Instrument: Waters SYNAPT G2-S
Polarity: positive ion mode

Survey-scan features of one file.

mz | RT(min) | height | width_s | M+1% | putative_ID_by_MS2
260.150 | 1.51 | 1.3e4 | 16 | 6 |
221.093 | 1.51 | 1.1e4 | 16 | 13 |
239.101 | 1.51 | 9.6e3 | 20 | - |
175.087 | 1.51 | 9.3e3 | 16 | - |
166.050 | 1.51 | 8.3e3 | 16 | - |
130.066 | 1.51 | 5.2e3 | 16 | - |
142.087 | 1.51 | 5.1e3 | 20 | - |
184.061 | 1.51 | 4.9e3 | 12 | - |
158.060 | 1.51 | 3.7e3 | 16 | - |
257.114 | 1.57 | 1.6e4 | 15 | 15 |
232.064 | 1.57 | 4.5e3 | 12 | - |
262.165 | 1.65 | 4.8e4 | 17 | - |
155.056 | 1.65 | 1.6e4 | 20 | - |
150.092 | 1.65 | 1.0e4 | 17 | - |
249.085 | 1.65 | 9.8e3 | 20 | - |
227.103 | 1.65 | 8.4e3 | 32 | - |
244.155 | 1.65 | 7.6e3 | 17 | - |
227.126 | 1.65 | 5.9e3 | 12 | - |
271.092 | 1.65 | 5.1e3 | 12 | - |
339.069 | 1.65 | 3.3e3 | 41 | - |
167.057 | 1.71 | 1.4e5 | 17 | - |
367.150 | 1.71 | 2.3e4 | 17 | - | C17H23N2O7+
303.096 | 1.71 | 2.0e4 | 29 | - |
231.085 | 1.71 | 2.0e4 | 17 | - |
223.106 | 1.71 | 1.3e4 | 17 | - |
288.144 | 1.71 | 1.1e4 | 12 | - |
171.063 | 1.71 | 1.1e4 | 24 | - |
171.088 | 1.71 | 9.4e3 | 17 | - |
152.034 | 1.71 | 7.9e3 | 17 | - |
381.078 | 1.71 | 6.7e3 | 22 | - |
156.065 | 1.71 | 3.9e3 | 17 | - |
132.066 | 1.71 | 3.8e3 | 17 | - |
253.069 | 1.71 | 3.6e3 | 34 | - |
180.102 | 1.71 | 3.4e3 | 37 | - |
238.070 | 1.71 | 3.3e3 | 29 | - |
178.123 | 1.71 | 3.1e3 | 37 | - |
327.069 | 1.79 | 2.1e5 | 22 | - |
120.081 | 1.79 | 1.6e5 | 17 | - |
302.160 | 1.79 | 1.0e5 | 17 | 13 |
129.055 | 1.79 | 4.7e4 | 17 | - |
166.086 | 1.79 | 2.5e4 | 17 | 13 |
417.100 | 1.79 | 1.7e4 | 17 | - |
184.097 | 1.79 | 1.6e4 | 17 | - |
325.053 | 1.79 | 1.4e4 | 24 | - |
110.035 | 1.79 | 1.3e4 | 12 | - |
256.118 | 1.79 | 1.3e4 | 20 | - |
181.097 | 1.79 | 1.3e4 | 41 | - |
163.087 | 1.79 | 1.2e4 | 13 | - |
118.087 | 1.79 | 1.1e4 | 17 | - |
127.039 | 1.79 | 1.0e4 | 17 | - |
243.134 | 1.79 | 9.7e3 | 13 | - |
401.141 | 1.79 | 9.4e3 | 51 | - |
204.087 | 1.79 | 6.6e3 | 22 | - |
126.055 | 1.79 | 6.1e3 | 17 | - |
204.065 | 1.79 | 5.5e3 | 33 | - |
138.092 | 1.79 | 5.4e3 | 20 | - |
330.081 | 1.79 | 5.2e3 | 33 | - |
225.073 | 1.79 | 5.1e3 | 46 | - |
107.050 | 1.79 | 4.1e3 | 29 | - |
224.129 | 1.79 | 4.0e3 | 29 | - |
124.076 | 1.79 | 3.6e3 | 17 | - |
224.091 | 1.79 | 3.4e3 | 41 | - |
169.098 | 1.79 | 2.9e3 | 25 | - |
180.088 | 1.85 | 4.0e5 | 13 | - | C7H10N5O+
290.160 | 1.85 | 1.4e5 | 17 | 12 |
185.104 | 1.85 | 4.6e4 | 13 | - |
346.222 | 1.85 | 4.5e4 | 17 | - |
247.129 | 1.85 | 4.2e4 | 12 | - |
367.063 | 1.85 | 1.6e4 | 17 | - |
221.092 | 1.85 | 1.4e4 | 17 | - |
279.134 | 1.85 | 1.3e4 | 17 | - |
170.080 | 1.85 | 1.2e4 | 13 | - |
175.087 | 1.85 | 9.9e3 | 13 | - |
274.165 | 1.85 | 9.8e3 | 21 | - |
154.050 | 1.85 | 9.1e3 | 17 | - |
369.081 | 1.85 | 8.8e3 | 20 | - |
213.075 | 1.85 | 7.0e3 | 17 | - |
222.075 | 1.85 | 6.8e3 | 17 | - |
269.111 | 1.85 | 5.4e3 | 17 | - |
164.107 | 1.85 | 5.4e3 | 17 | - |
267.134 | 1.85 | 5.4e3 | 16 | - |
208.097 | 1.85 | 5.3e3 | 34 | - |
196.096 | 1.85 | 5.2e3 | 25 | - |
240.123 | 1.85 | 4.4e3 | 17 | - |
178.087 | 1.85 | 3.9e3 | 29 | - |
194.118 | 1.85 | 3.6e3 | 29 | - |
209.093 | 1.85 | 3.5e3 | 37 | - |
122.026 | 1.85 | 3.4e3 | 37 | - |
207.111 | 1.93 | 2.4e5 | 16 | - |
121.029 | 1.93 | 7.7e4 | 16 | - |
151.039 | 1.93 | 6.1e4 | 24 | - |
302.196 | 1.93 | 4.2e4 | 17 | 17 |
360.201 | 1.93 | 3.8e4 | 12 | - |
275.110 | 1.93 | 3.7e4 | 20 | - |
132.102 | 1.93 | 3.6e4 | 12 | - |
343.100 | 1.93 | 3.0e4 | 25 | - |
201.124 | 1.93 | 2.6e4 | 16 | - |
218.043 | 1.93 | 2.6e4 | 24 | - |
197.092 | 1.93 | 2.1e4 | 12 | - |
314.160 | 1.93 | 1.5e4 | 16 | - |
213.124 | 1.93 | 1.3e4 | 12 | - |
283.128 | 1.93 | 1.0e4 | 17 | - |
209.129 | 1.93 | 9.7e3 | 16 | - |
134.061 | 1.93 | 9.6e3 | 16 | - |
151.087 | 1.93 | 8.4e3 | 21 | - |
178.050 | 1.93 | 8.0e3 | 12 | - |
174.091 | 1.93 | 7.9e3 | 25 | - |
229.119 | 1.93 | 7.5e3 | 29 | - |
255.134 | 1.93 | 7.5e3 | 16 | - |
255.084 | 1.93 | 7.3e3 | 25 | - |
277.117 | 1.93 | 6.7e3 | 12 | - |
198.113 | 1.93 | 6.6e3 | 12 | - |
176.071 | 1.93 | 5.9e3 | 29 | - |
148.112 | 1.93 | 5.7e3 | 21 | - |
245.099 | 1.93 | 5.4e3 | 21 | - |
116.071 | 1.93 | 5.3e3 | 34 | - |
387.162 | 1.93 | 5.1e3 | 29 | - |
237.124 | 1.93 | 5.0e3 | 16 | - |
154.087 | 1.93 | 4.1e3 | 34 | - |
237.075 | 1.93 | 4.0e3 | 37 | - |
183.113 | 1.93 | 3.7e3 | 16 | - |
229.069 | 1.93 | 3.6e3 | 17 | - |
234.077 | 1.93 | 3.1e3 | 29 | - |
155.070 | 1.93 | 3.0e3 | 24 | - |
222.113 | 1.93 | 3.0e3 | 29 | - |
181.072 | 1.99 | 5.2e5 | 17 | 3 |
211.058 | 1.99 | 3.6e5 | 12 | - |
188.071 | 1.99 | 2.5e5 | 21 | - | C11H10NO2+
146.060 | 1.99 | 1.1e5 | 17 | - |
316.175 | 1.99 | 9.5e4 | 12 | - |
144.081 | 1.99 | 3.4e4 | 24 | - |
281.113 | 1.99 | 3.3e4 | 12 | - |
118.066 | 1.99 | 3.2e4 | 21 | - |
333.116 | 1.99 | 3.0e4 | 21 | - |
344.207 | 1.99 | 3.0e4 | 17 | - |
136.062 | 1.99 | 2.8e4 | 17 | - |
205.097 | 1.99 | 2.5e4 | 17 | - |
399.125 | 1.99 | 1.6e4 | 21 | 23 |
235.108 | 1.99 | 1.5e4 | 17 | - |
136.040 | 1.99 | 1.2e4 | 12 | - |
190.086 | 1.99 | 9.1e3 | 17 | - |
281.149 | 1.99 | 8.9e3 | 12 | - |
164.071 | 1.99 | 6.2e3 | 25 | - |
243.084 | 1.99 | 5.8e3 | 17 | - |
195.113 | 1.99 | 4.9e3 | 29 | - |
241.105 | 1.99 | 4.8e3 | 37 | - |
238.107 | 1.99 | 4.6e3 | 33 | - |
163.040 | 1.99 | 4.2e3 | 21 | - |
160.076 | 1.99 | 4.1e3 | 29 | - |
262.108 | 1.99 | 3.5e3 | 21 | - |
218.081 | 1.99 | 3.3e3 | 24 | - |
257.100 | 1.99 | 3.3e3 | 34 | - |
326.160 | 1.99 | 3.1e3 | 38 | - |
223.058 | 1.99 | 3.1e3 | 32 | - |
299.109 | 1.99 | 3.0e3 | 25 | - |
305.157 | 2.05 | 1.4e5 | 16 | - |
317.121 | 2.05 | 6.0e4 | 16 | - |
162.055 | 2.05 | 4.7e4 | 16 | - |
338.087 | 2.05 | 3.8e4 | 26 | 17 |
385.147 | 2.05 | 2.3e4 | 24 | - |
427.193 | 2.05 | 1.4e4 | 12 | - |
288.181 | 2.05 | 1.3e4 | 21 | - |
325.126 | 2.05 | 9.4e3 | 16 | - |
261.124 | 2.05 | 8.2e3 | 29 | - |
252.085 | 2.05 | 7.7e3 | 24 | - |
439.157 | 2.05 | 7.3e3 | 21 | - |
149.060 | 2.05 | 6.4e3 | 33 | - |
425.143 | 2.05 | 6.2e3 | 16 | - |
409.110 | 2.05 | 5.5e3 | 21 | - |
253.118 | 2.05 | 5.2e3 | 21 | - |
567.129 | 2.05 | 4.8e3 | 16 | - |
236.091 | 2.05 | 4.5e3 | 29 | - |
194.081 | 2.05 | 4.4e3 | 26 | - |
153.055 | 2.05 | 4.2e3 | 33 | - |
258.077 | 2.05 | 4.2e3 | 21 | - |
289.125 | 2.05 | 4.0e3 | 16 | - |
384.132 | 2.05 | 3.9e3 | 58 | - |
150.056 | 2.05 | 3.6e3 | 46 | - |
383.094 | 2.05 | 3.4e3 | 29 | - |
278.102 | 2.05 | 3.2e3 | 16 | - |
441.173 | 2.05 | 3.1e3 | 21 | - |
439.121 | 2.05 | 3.1e3 | 21 | - |
371.095 | 2.05 | 2.9e3 | 21 | - |
215.089 | 2.05 | 2.9e3 | 29 | - |
197.129 | 2.13 | 4.9e4 | 13 | - |
210.113 | 2.13 | 1.5e4 | 21 | - |
393.079 | 2.13 | 1.5e4 | 21 | - |
167.082 | 2.13 | 1.2e4 | 38 | - |
241.106 | 2.13 | 8.7e3 | 29 | - |
352.102 | 2.13 | 8.3e3 | 21 | - |
423.127 | 2.13 | 7.8e3 | 13 | - |
239.090 | 2.13 | 7.7e3 | 21 | - |
327.141 | 2.13 | 7.3e3 | 21 | - |
195.064 | 2.13 | 6.7e3 | 29 | - |
365.084 | 2.13 | 6.5e3 | 22 | - |
254.101 | 2.13 | 6.4e3 | 42 | - |
193.049 | 2.13 | 5.4e3 | 42 | - |
165.054 | 2.13 | 5.3e3 | 33 | - |
357.116 | 2.13 | 5.3e3 | 29 | - |
403.156 | 2.13 | 5.3e3 | 21 | - |
